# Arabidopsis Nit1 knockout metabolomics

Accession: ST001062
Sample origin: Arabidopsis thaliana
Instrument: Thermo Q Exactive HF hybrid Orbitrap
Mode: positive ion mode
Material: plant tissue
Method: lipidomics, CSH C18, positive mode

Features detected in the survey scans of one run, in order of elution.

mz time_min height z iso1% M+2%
907.5229 4.04 1.7e6 1 69 -
750.5073 4.04 1.6e6 1 49 22
942.6156 4.04 1.1e6 1 60 -
859.5350 4.04 1.1e6 - - -
816.5400 4.04 9.3e5 1 45 -
772.5490 4.04 9.2e5 1 46 -
338.3421 4.04 7.4e5 1 34 -
146.0636 4.04 3.4e5 - - -
758.4723 4.05 1.1e6 1 55 -
855.5004 4.05 8.8e5 1 35 -
802.5971 4.05 8.6e5 1 55 -
350.2547 4.05 7.4e5 - - -
806.5413 4.05 7.0e5 1 56 -
947.5714 4.05 6.6e5 - - -
540.2351 4.05 4.0e5 - - -
583.4153 4.05 3.9e5 - - -
904.6008 4.06 3.0e6 1 61 17
200.0740 4.06 7.0e5 - - -
182.1276 4.06 4.1e5 - - -
780.5177 4.06 3.6e5 1 74 -
308.2077 4.06 3.6e5 - - -
144.1749 4.06 3.3e5 - - -
821.5536 4.06 1.4e6 - - -
156.1134 4.06 7.7e5 - - -
599.4682 4.06 6.7e5 1 46 -
242.1210 4.06 5.5e5 - - -
160.0230 4.06 5.0e5 - - -
390.7629 4.06 4.9e5 2 46 -
214.1057 4.06 4.6e5 - - -
819.5367 4.06 3.4e5 - - -
410.7784 4.07 8.9e5 2 52 -
160.0759 4.07 7.1e5 - - -
188.0550 4.07 5.1e5 - - -
228.1052 4.07 4.7e5 - - -
376.3427 4.07 4.0e5 - - -
818.5320 4.07 3.9e5 - - -
214.0778 4.08 1.3e6 - - -
820.5527 4.09 2.9e6 - - -
726.5079 4.09 8.9e5 1 54 -
622.4453 4.09 8.4e5 1 38 -
881.5170 4.09 5.0e5 1 58 -
939.5496 4.09 3.4e6 1 77 39
959.5717 4.09 2.6e6 1 52 21
780.4813 4.09 1.3e6 1 48 17
258.0979 4.09 5.7e5 - - -
744.5073 4.09 5.2e5 - - -
786.5295 4.09 4.8e5 1 49 -
597.4887 4.09 4.6e5 1 40 -
802.4627 4.09 3.1e5 - - -
324.2174 4.10 1.8e6 1 21 -
748.5496 4.10 1.4e6 1 45 -
722.5346 4.10 1.3e6 1 43 14
561.4523 4.10 1.1e6 1 35 -
832.5712 4.10 7.3e5 1 55 -
858.5870 4.10 7.0e5 1 62 -
768.5637 4.10 6.8e5 - - -
436.3426 4.10 6.1e5 1 30 -
478.3900 4.10 5.4e5 - - -
247.1669 4.10 5.2e5 - - -
798.5657 4.10 5.0e5 1 55 -
761.4620 4.10 4.5e5 - - -
800.5804 4.10 4.2e5 1 58 -
774.5070 4.10 3.0e5 1 42 -
301.1413 4.11 2.3e6 1 20 -
236.1679 4.11 1.9e6 - - -
300.1450 4.11 9.6e5 - - -
187.0618 4.11 9.0e5 - - -
366.2644 4.11 7.5e5 - - -
413.2667 4.11 7.1e5 1 30 -
698.4758 4.11 5.5e5 1 39 -
209.0811 4.11 4.2e5 - - -
194.1215 4.11 3.5e5 - - -
191.0706 4.11 3.5e5 - - -
615.3691 4.11 3.5e5 1 43 -
129.1024 4.11 3.5e5 - - -
561.4887 4.11 3.5e5 - - -
776.5209 4.12 2.3e6 1 47 -
403.7707 4.12 1.7e6 2 53 -
806.5325 4.12 1.5e6 1 52 -
795.5032 4.12 8.5e5 1 47 26
281.1653 4.12 5.4e5 - - -
717.4478 4.12 4.6e5 1 39 -
214.0803 4.13 1.2e6 - - -
214.1021 4.13 1.1e6 - - -
750.5059 4.13 8.9e5 - - -
217.0889 4.13 7.8e5 - - -
187.0578 4.13 6.5e5 - - -
935.5717 4.13 2.8e6 1 47 19
408.7734 4.13 5.5e5 2 60 -
724.4920 4.14 1.3e6 1 55 -
182.1275 4.14 6.6e5 - - -
783.4559 4.14 5.6e5 - - -
802.5956 4.14 5.2e5 - - -
182.1326 4.14 4.4e5 - - -
359.3160 4.14 4.2e5 - - -
233.1125 4.14 3.9e5 - - -
968.6313 4.15 8.7e5 1 60 -
893.5898 4.15 8.2e5 - - -
776.2324 4.15 8.1e5 - - -
777.2322 4.15 7.4e5 - - -
778.2324 4.15 6.2e5 - - -
449.2665 4.15 3.5e5 - - -
786.5057 4.15 3.3e5 - - -
810.5695 4.15 3.2e5 - - -
313.2738 4.15 1.3e6 - - -
832.6089 4.15 1.2e6 1 53 -
216.0954 4.15 8.2e5 - - -
159.0305 4.15 6.4e5 - - -
171.1493 4.15 4.7e5 - - -
415.2248 4.16 1.4e6 1 31 -
190.8794 4.16 1.2e6 - - -
219.0477 4.16 7.3e5 - - -
467.2773 4.16 7.2e5 - - -
186.3722 4.16 6.2e5 - - -
806.5556 4.16 5.6e5 - - -
190.6286 4.17 2.7e6 2 13 -
143.3693 4.17 2.1e6 - - -
188.6313 4.17 1.8e6 - - -
190.6342 4.17 1.7e6 - - -
904.5999 4.17 1.6e6 1 32 -
143.3729 4.17 1.4e6 - - -
188.6367 4.17 1.2e6 - - -
143.6201 4.17 8.5e5 - - -
188.8821 4.17 8.5e5 - - -
727.4918 4.17 8.0e5 - - -
190.8849 4.17 7.6e5 - - -
188.8875 4.17 5.6e5 - - -
143.6237 4.17 5.5e5 - - -
186.3774 4.17 4.2e5 - - -
670.4693 4.17 3.3e6 1 36 -
686.4760 4.17 2.4e6 1 31 -
789.5440 4.17 1.3e6 - - -
489.2612 4.17 6.1e5 - - -
846.6220 4.17 5.1e5 - - -
551.4247 4.17 4.6e5 1 35 -
810.5401 4.18 7.4e5 - - -
232.1198 4.19 1.2e6 - - -
772.5476 4.19 1.2e6 1 39 -
793.5595 4.20 3.8e6 - - -
191.8840 4.20 3.5e6 - - -
749.5197 4.20 3.4e6 1 52 -
788.5454 4.20 2.3e6 - - -
191.8896 4.20 2.2e6 - - -
599.5050 4.20 1.9e6 1 32 -
787.4772 4.20 1.5e6 - - -
146.8640 4.20 1.0e6 - - -
836.6277 4.20 9.3e5 - - -
731.5114 4.20 8.9e5 - - -
192.1347 4.20 8.3e5 - - -
604.4929 4.20 7.5e5 - - -
146.8676 4.20 7.1e5 - - -
340.3579 4.20 6.6e5 - - -
192.8724 4.20 5.3e5 - - -
147.1152 4.20 3.2e5 - - -
307.2271 4.21 1.9e6 - - -
447.3474 4.21 8.4e5 - - -
337.2740 4.21 3.5e6 1 19 -
366.3734 4.21 1.1e6 - - -
798.5628 4.21 8.9e5 - - -
538.3687 4.21 3.1e5 - - -
804.5392 4.23 8.5e5 - - -
439.3783 4.24 2.5e6 - - -
124.9999 4.24 1.4e6 - - -
768.9315 4.24 1.2e6 - - -
195.8877 4.24 5.0e5 - - -
780.1570 4.24 2.7e6 1 56 -
457.3896 4.24 7.0e5 - - -
257.2113 4.25 3.6e6 - - -
791.5393 4.25 4.7e5 - - -
195.8923 4.25 3.9e5 - - -
803.5375 4.26 3.0e6 - - -
239.1538 4.26 1.0e6 - - -
686.4769 4.27 3.4e6 - - -
429.3733 4.28 1.3e6 - - -
337.2743 4.28 3.2e6 - - -
451.3576 4.28 2.2e6 - - -
792.1640 4.28 1.7e6 - - -
353.2691 4.28 6.0e5 - - -
333.2426 4.29 3.2e6 - - -
153.3678 4.29 2.8e6 - - -
153.3717 4.29 2.1e6 - - -
153.6188 4.29 1.2e6 - - -
517.3899 4.29 6.7e5 - - -
304.2089 4.30 2.2e6 - - -
153.6223 4.30 8.5e5 - - -
543.4054 4.30 7.1e5 - - -
862.6412 4.31 1.8e6 1 87 -
261.2216 4.31 1.6e6 - - -
304.2142 4.31 1.3e6 - - -
215.0876 4.31 7.2e5 - - -
819.5723 4.31 3.5e6 - - -
417.3156 4.31 2.5e6 - - -
630.5090 4.31 2.4e6 - - -
503.3739 4.31 1.2e6 - - -
813.4925 4.31 1.1e6 - - -
497.3112 4.31 1.0e6 - - -
768.4900 4.33 9.8e5 - - -
190.6288 4.33 8.5e5 - - -
190.6338 4.33 6.7e5 - - -
425.8019 4.34 3.4e6 2 49 -
